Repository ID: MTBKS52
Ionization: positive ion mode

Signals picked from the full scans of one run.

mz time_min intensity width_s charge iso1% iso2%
141.971 11.97 8.1e1 6 - - -
485.384 11.97 1.8e1 4 - - -
437.335 11.97 6.1e0 4 - - -
213.893 11.97 5.1e0 4 - - -
597.309 11.98 2.5e1 3 - - -
117.963 11.98 1.2e1 8 - - -
498.414 11.99 2.4e1 5 - - -
117.972 11.99 9.1e0 6 - - -
108.022 11.99 7.1e0 6 - - -
105.961 11.99 4.1e0 5 - - -
484.395 12.00 8.9e1 5 - - -
490.341 12.00 1.7e1 5 - - -
337.276 12.01 5.4e1 3 - - -
111.521 12.01 4.4e1 13 - - -
178.998 12.01 1.2e1 7 - - -
101.505 12.01 9.1e0 8 - - -
379.311 12.02 8.0e1 9 - - -
143.963 12.02 3.9e1 3 - - -
677.387 12.02 7.1e0 3 - - -
382.309 12.02 3.0e0 3 - - -
489.328 12.02 5.6e1 3 - - -
184.992 12.02 5.1e1 5 - - -
182.976 12.02 4.8e1 4 - - -
186.972 12.02 4.7e1 6 - - -
423.333 12.02 3.5e1 6 - - -
533.365 12.02 2.8e1 7 - - -
321.867 12.02 4.1e0 4 - - -
410.351 12.03 3.7e1 4 - - -
102.034 12.03 9.1e0 2 - - -
306.271 12.03 5.1e0 5 - - -
140.963 12.04 1.6e1 5 - - -
149.960 12.04 9.1e0 6 - - -
586.481 12.04 3.0e0 5 - - -
440.369 12.05 8.9e1 6 - - -
396.338 12.05 6.8e1 5 - - -
349.316 12.05 1.9e1 4 - - -
142.966 12.06 1.3e1 7 - - -
256.906 12.07 6.5e0 5 - - -
459.330 12.08 2.7e1 5 - - -
112.961 12.08 5.7e0 6 - - -
265.898 12.08 4.1e0 3 - - -
158.967 12.08 7.1e1 19 - - -
114.961 12.08 7.0e0 6 - - -
127.973 12.08 5.7e0 7 - - -
143.964 12.09 4.2e1 5 - - -
101.503 12.09 8.1e0 4 - - -
440.362 12.10 8.4e1 4 - - -
441.360 12.10 2.2e1 5 - - -
114.012 12.10 7.1e0 5 - - -
167.975 12.10 6.2e0 5 - - -
410.345 12.11 3.3e1 4 - - -
114.074 12.11 1.1e1 5 - - -
172.969 12.11 7.2e0 4 - - -
188.973 12.11 4.1e0 7 - - -
445.326 12.12 9.2e1 3 - - -
110.022 12.12 5.6e1 7 - - -
327.258 12.12 3.0e1 6 - - -
138.985 12.12 1.2e1 4 - - -
349.303 12.13 2.5e1 4 - - -
130.968 12.13 2.5e1 7 - - -
397.335 12.13 1.6e1 4 - - -
167.008 12.13 6.1e0 3 - - -
184.989 12.13 4.9e1 3 - - -
371.286 12.14 4.8e1 10 - - -
100.012 12.15 1.5e1 14 - - -
114.081 12.16 1.0e1 8 - - -
576.448 12.16 8.1e0 2 - - -
100.509 12.17 5.6e1 32 - - -
258.893 12.17 1.3e1 7 - - -
101.509 12.19 1.0e1 4 - - -
108.957 12.19 5.1e0 4 - - -
138.980 12.19 1.2e1 4 - - -
128.958 12.20 3.2e1 11 - - -
283.230 12.20 1.6e1 4 - - -
101.011 12.20 1.2e1 7 - - -
102.505 12.23 8.1e0 5 - - -
141.000 12.24 3.7e1 5 - - -
165.986 12.24 2.8e1 4 - - -
153.982 12.24 1.3e1 4 - - -
102.029 12.25 6.1e0 3 - - -
158.965 12.26 5.9e1 9 - - -
108.964 12.26 1.2e1 4 - - -
111.968 12.26 9.7e0 9 - - -
104.507 12.26 5.4e0 3 - - -
184.994 12.27 4.9e1 3 - - -
140.954 12.27 1.7e1 6 - - -
113.968 12.28 5.9e1 34 - - -
115.966 12.28 3.6e1 18 - - -
128.948 12.28 2.1e1 5 - - -
117.965 12.28 1.2e1 6 - - -
260.901 12.29 5.1e0 5 - - -
102.508 12.30 8.1e0 4 - - -
165.991 12.30 3.3e1 4 - - -
113.018 12.32 2.7e1 14 - - -
455.242 12.32 4.1e0 4 - - -
171.153 12.32 4.1e0 5 - - -
143.963 12.33 4.9e1 4 - - -
130.968 12.33 2.3e1 3 - - -
349.298 12.33 1.1e1 5 - - -
156.008 12.33 3.0e0 5 - - -
141.970 12.34 7.8e1 5 - - -
108.964 12.34 1.2e1 5 - - -
124.949 12.34 5.0e0 4 - - -
139.993 12.35 7.7e1 36 - - -
101.071 12.35 1.9e1 7 - - -
496.316 12.35 1.1e1 4 - - -
185.992 12.38 8.1e0 4 - - -
152.982 12.38 3.0e0 4 - - -
159.967 12.39 9.1e0 4 - - -
110.019 12.40 4.6e1 21 - - -
165.985 12.40 2.6e1 4 - - -
302.915 12.40 4.1e0 4 - - -
184.989 12.40 5.8e1 6 - - -
114.025 12.40 9.1e0 5 - - -
283.230 12.41 1.6e1 6 - - -
100.011 12.42 2.2e1 4 - - -
321.206 12.42 7.1e0 5 - - -
100.509 12.43 6.0e1 16 - - -
101.009 12.44 9.1e0 9 - - -
480.310 12.45 1.7e1 3 - - -
139.995 12.46 7.8e1 4 - - -
130.969 12.46 2.0e1 8 - - -
556.422 12.46 9.1e0 5 - - -
152.974 12.46 4.1e0 3 - - -
141.001 12.47 3.2e1 3 - - -
117.968 12.47 1.3e1 5 - - -
160.977 12.47 6.1e0 3 - - -
112.518 12.49 3.0e1 15 - - -
156.985 12.49 1.4e1 6 - - -
513.382 12.51 6.1e0 5 - - -
112.971 12.51 1.4e1 4 - - -
143.964 12.52 4.9e1 5 - - -
518.378 12.52 5.1e0 4 - - -
153.962 12.53 1.0e1 6 - - -
115.968 12.54 4.1e1 7 - - -
108.020 12.54 7.5e0 3 - - -
110.977 12.54 6.1e0 7 - - -
155.983 12.55 7.1e0 5 - - -
481.289 12.55 7.1e0 5 - - -
241.895 12.56 3.0e1 4 - - -
179.001 12.56 1.6e1 4 - - -
108.024 12.57 7.1e0 5 - - -
109.031 12.57 4.1e0 4 - - -
126.954 12.57 4.1e0 5 - - -
654.381 12.57 3.0e0 5 - - -
184.993 12.58 5.6e1 4 - - -
149.030 12.59 2.8e1 6 - - -
109.517 12.59 5.0e0 6 - - -
137.976 12.62 1.6e1 4 - - -
158.969 12.62 5.9e1 13 - - -
141.962 12.63 5.9e1 5 - - -
178.996 12.63 1.4e1 6 - - -
131.534 12.63 4.1e0 4 - - -
512.408 12.65 2.1e1 4 - - -
149.988 12.65 1.9e1 5 - - -
101.067 12.65 1.7e1 4 - - -
143.965 12.66 5.4e1 9 - - -
108.019 12.66 7.1e0 5 - - -
114.087 12.67 7.1e0 4 - - -
126.982 12.68 1.1e1 5 - - -
385.301 12.68 1.5e1 4 - - -
101.508 12.68 1.2e1 4 - - -
169.978 12.68 1.1e1 2 - - -
468.384 12.70 2.6e1 4 - - -
100.509 12.71 6.6e1 27 - - -
115.968 12.71 2.9e1 4 - - -
126.965 12.72 1.3e1 5 - - -
179.010 12.72 1.0e1 4 - - -
133.934 12.72 4.1e0 2 - - -
101.009 12.73 9.1e0 6 - - -
139.992 12.73 9.2e1 22 - - -
114.071 12.73 8.7e0 6 - - -
128.956 12.74 2.3e1 3 - - -
143.961 12.75 4.6e1 4 - - -
243.893 12.75 2.0e1 6 - - -
102.026 12.75 8.8e0 5 - - -
223.995 12.76 4.5e1 4 - - -
183.972 12.76 1.3e1 6 - - -
139.020 12.77 8.1e0 6 - - -
184.993 12.78 7.4e1 7 - - -
113.966 12.78 4.9e1 22 - - -
110.522 12.78 1.0e1 7 - - -
444.883 12.79 3.0e0 4 - - -
141.001 12.80 5.1e1 7 - - -
126.979 12.82 1.5e1 4 - - -
101.964 12.82 8.1e0 5 - - -
165.988 12.84 4.1e1 13 - - -
429.332 12.84 5.0e1 7 - - -
225.007 12.84 9.4e0 6 - - -
166.986 12.84 9.1e0 5 - - -
125.970 12.85 2.6e1 15 - - -
112.513 12.85 2.5e1 4 - - -
181.981 12.85 4.1e0 7 - - -
158.016 12.86 4.1e0 4 - - -
184.992 12.87 7.1e1 3 - - -
143.965 12.87 5.4e1 9 - - -
114.080 12.87 7.8e0 4 - - -
109.969 12.87 7.4e0 4 - - -
141.958 12.88 5.6e1 4 - - -
385.297 12.88 4.8e1 6 - - -
363.312 12.88 2.7e1 7 - - -
100.013 12.88 2.1e1 10 - - -
179.993 12.88 5.1e0 8 - - -
182.970 12.89 6.2e1 6 - - -
110.021 12.89 4.9e1 23 - - -
117.970 12.90 1.0e1 5 - - -
159.988 12.90 5.1e0 5 - - -
306.928 12.90 5.1e0 4 - - -
340.354 12.91 3.4e1 6 - - -
130.971 12.92 1.4e1 5 - - -
430.311 12.92 7.7e0 3 - - -
147.970 12.92 6.1e0 4 - - -
103.955 12.92 6.1e0 5 - - -
225.000 12.93 1.4e1 4 - - -
113.016 12.94 3.2e1 21 - - -
149.992 12.94 1.7e1 5 - - -
112.971 12.94 9.9e0 3 - - -
182.974 12.95 7.6e1 4 - - -
117.955 12.95 1.2e1 5 - - -
286.900 12.95 8.1e0 4 - - -
154.973 12.96 5.1e1 8 - - -
138.979 12.97 1.9e1 5 - - -
575.425 12.97 8.4e0 4 - - -
176.971 12.97 5.1e0 6 - - -
619.502 12.97 5.1e0 4 - - -
155.971 12.98 1.4e1 5 - - -
172.985 12.98 6.1e0 2 - - -
313.267 12.98 5.1e0 5 - - -
128.951 12.99 1.8e1 5 - - -
114.066 12.99 8.1e0 3 - - -
549.415 12.99 7.1e0 5 - - -
171.152 12.99 4.1e0 5 - - -
112.517 13.00 3.5e1 6 - - -
184.991 13.01 7.3e1 8 - - -
101.069 13.01 1.6e1 5 - - -
327.239 13.01 7.1e0 3 - - -
246.892 13.01 1.1e1 4 - - -
341.902 13.01 5.9e0 3 - - -
634.415 13.01 5.1e0 5 - - -
341.262 13.02 2.7e1 4 - - -
634.592 13.02 6.1e0 7 - - -
223.991 13.03 4.9e1 6 - - -
144.986 13.03 1.9e1 3 - - -
133.928 13.03 6.1e0 6 - - -
115.966 13.04 4.1e1 20 - - -
101.013 13.04 9.1e0 15 - - -
100.511 13.06 6.2e1 4 - - -
101.507 13.06 1.1e1 6 - - -
207.013 13.06 5.1e0 4 - - -
141.962 13.06 6.5e1 4 - - -
102.031 13.06 8.3e0 3 - - -
102.133 13.06 3.0e0 5 - - -
158.972 13.07 4.8e1 7 - - -
110.971 13.07 7.1e0 11 - - -
149.040 13.07 7.1e0 6 - - -
158.966 13.08 4.3e1 6 - - -
113.969 13.08 3.3e1 4 - - -
130.980 13.08 8.1e0 6 - - -
114.015 13.09 1.1e1 9 - - -
473.333 13.09 9.1e0 4 - - -
112.080 13.10 3.0e0 2 - - -
195.988 13.11 1.2e1 4 - - -
184.992 13.12 7.8e1 7 - - -
126.968 13.12 1.5e1 6 - - -
159.978 13.12 8.1e0 5 - - -
142.988 13.13 2.6e1 6 - - -
117.963 13.13 1.7e1 6 - - -
144.986 13.13 1.5e1 7 - - -
125.985 13.13 9.5e0 4 - - -
174.960 13.13 7.1e0 4 - - -
429.317 13.14 1.3e1 4 - - -
113.517 13.14 6.1e0 4 - - -
145.956 13.15 2.7e1 4 - - -
419.287 13.15 9.1e0 3 - - -
114.075 13.16 1.2e1 5 - - -
165.992 13.17 3.5e1 9 - - -
141.958 13.17 4.6e1 7 - - -
100.958 13.17 1.1e1 6 - - -
143.967 13.18 6.4e1 5 - - -
108.965 13.18 1.7e1 5 - - -
178.988 13.18 1.7e1 5 - - -
108.021 13.18 1.0e1 11 - - -
147.951 13.18 7.1e0 3 - - -
113.966 13.20 4.1e1 6 - - -
279.192 13.20 8.1e0 5 - - -
130.987 13.20 6.8e0 4 - - -
169.979 13.21 9.1e0 7 - - -
113.509 13.21 3.0e0 5 - - -
165.987 13.22 3.3e1 8 - - -
101.068 13.22 2.0e1 7 - - -
115.969 13.24 3.7e1 15 - - -
101.073 13.25 3.0e1 4 - - -
580.566 13.25 9.1e0 4 - - -
562.526 13.25 8.1e0 4 - - -
473.126 13.25 6.7e0 4 - - -
492.273 13.25 4.1e0 6 - - -
117.969 13.26 1.7e1 5 - - -
157.010 13.26 1.2e1 4 - - -
159.977 13.26 1.2e1 3 - - -
126.971 13.26 1.1e1 4 - - -
113.017 13.27 3.3e1 7 - - -
482.457 13.27 1.0e1 4 - - -
108.961 13.28 1.3e1 5 - - -
188.985 13.28 8.1e0 4 - - -
140.954 13.28 1.8e1 8 - - -
254.922 13.28 6.3e0 5 - - -
100.012 13.29 2.1e1 10 - - -
110.520 13.29 6.7e0 3 - - -
299.938 13.29 5.1e0 4 - - -
100.960 13.30 1.0e1 5 - - -
110.959 13.30 5.9e0 4 - - -
428.357 13.30 3.0e0 4 - - -
182.969 13.31 7.6e1 5 - - -
491.278 13.31 1.7e1 5 - - -
153.959 13.31 1.4e1 5 - - -
102.031 13.31 9.1e0 5 - - -
149.937 13.33 5.1e0 4 - - -
131.530 13.34 4.4e0 6 - - -
158.968 13.34 3.7e1 4 - - -
243.891 13.34 3.1e1 3 - - -
125.972 13.34 1.9e1 9 - - -
172.986 13.34 4.1e0 6 - - -
156.996 13.35 1.5e1 3 - - -
154.972 13.36 4.8e1 5 - - -
110.517 13.37 6.4e0 6 - - -
454.438 13.38 6.1e0 5 - - -
518.472 13.38 3.0e0 4 - - -
113.966 13.39 3.8e1 8 - - -
165.988 13.39 3.4e1 4 - - -
145.955 13.39 3.1e1 6 - - -
341.272 13.39 1.4e1 3 - - -
101.510 13.40 1.0e1 4 - - -
478.452 13.40 7.1e0 4 - - -
422.805 13.40 5.1e0 3 - - -
141.971 13.42 7.4e1 5 - - -
153.130 13.42 5.1e0 3 - - -
111.521 13.43 5.8e1 21 - - -
207.033 13.43 7.1e0 4 - - -
188.976 13.43 7.1e0 5 - - -
624.678 13.44 5.1e0 4 - - -
108.023 13.45 9.1e0 5 - - -
662.658 13.45 1.0e1 6 - - -
124.969 13.46 1.0e1 3 - - -
113.016 13.47 3.4e1 5 - - -
488.357 13.47 9.4e0 5 - - -
113.524 13.47 4.1e0 8 - - -
530.178 13.47 3.0e0 4 - - -
417.238 13.49 2.2e1 4 - - -
101.010 13.50 9.6e0 5 - - -
313.066 13.50 3.0e0 5 - - -
650.606 13.50 5.6e0 6 - - -
103.963 13.51 6.1e0 4 - - -
223.994 13.52 5.4e1 17 - - -
110.020 13.52 4.6e1 43 - - -
149.988 13.52 1.4e1 5 - - -
114.015 13.52 1.1e1 9 - - -
108.962 13.52 1.0e1 3 - - -
141.978 13.53 7.5e1 5 - - -
128.950 13.53 1.7e1 3 - - -
102.028 13.53 6.1e0 7 - - -
143.963 13.54 6.7e1 20 - - -
113.018 13.54 3.8e1 4 - - -
113.966 13.54 3.5e1 5 - - -
101.510 13.54 9.1e0 4 - - -
520.464 13.54 5.1e0 5 - - -
158.966 13.55 3.3e1 7 - - -
300.896 13.55 4.1e0 5 - - -
146.991 13.56 7.1e0 5 - - -
140.950 13.56 1.4e1 5 - - -
630.620 13.56 7.1e0 4 - - -
576.550 13.57 1.0e1 4 - - -
178.996 13.58 1.9e1 4 - - -
108.022 13.58 8.1e0 3 - - -
174.976 13.58 5.1e0 5 - - -
115.966 13.59 3.6e1 6 - - -
144.978 13.59 1.6e1 7 - - -
115.970 13.60 3.6e1 7 - - -
112.515 13.60 2.9e1 12 - - -
101.507 13.61 1.7e1 6 - - -
113.015 13.61 3.8e1 3 - - -
141.954 13.61 3.6e1 4 - - -
580.568 13.61 1.2e1 6 - - -
167.984 13.62 5.4e0 3 - - -
108.520 13.62 5.1e0 6 - - -
143.965 13.63 7.5e1 6 - - -
112.520 13.63 3.7e1 15 - - -
241.895 13.63 2.5e1 4 - - -
114.082 13.63 1.3e1 5 - - -
163.996 13.63 9.5e0 5 - - -
158.956 13.64 1.8e1 5 - - -
457.245 13.64 1.4e1 6 - - -
186.981 13.65 4.6e1 5 - - -
707.508 13.66 1.2e1 3 - - -
563.531 13.66 9.1e0 4 - - -
628.591 13.66 9.1e0 5 - - -
630.589 13.66 8.1e0 3 - - -
579.559 13.68 1.0e1 4 - - -
634.645 13.68 1.0e1 4 - - -
140.998 13.69 5.7e1 18 - - -
100.013 13.69 1.6e1 8 - - -
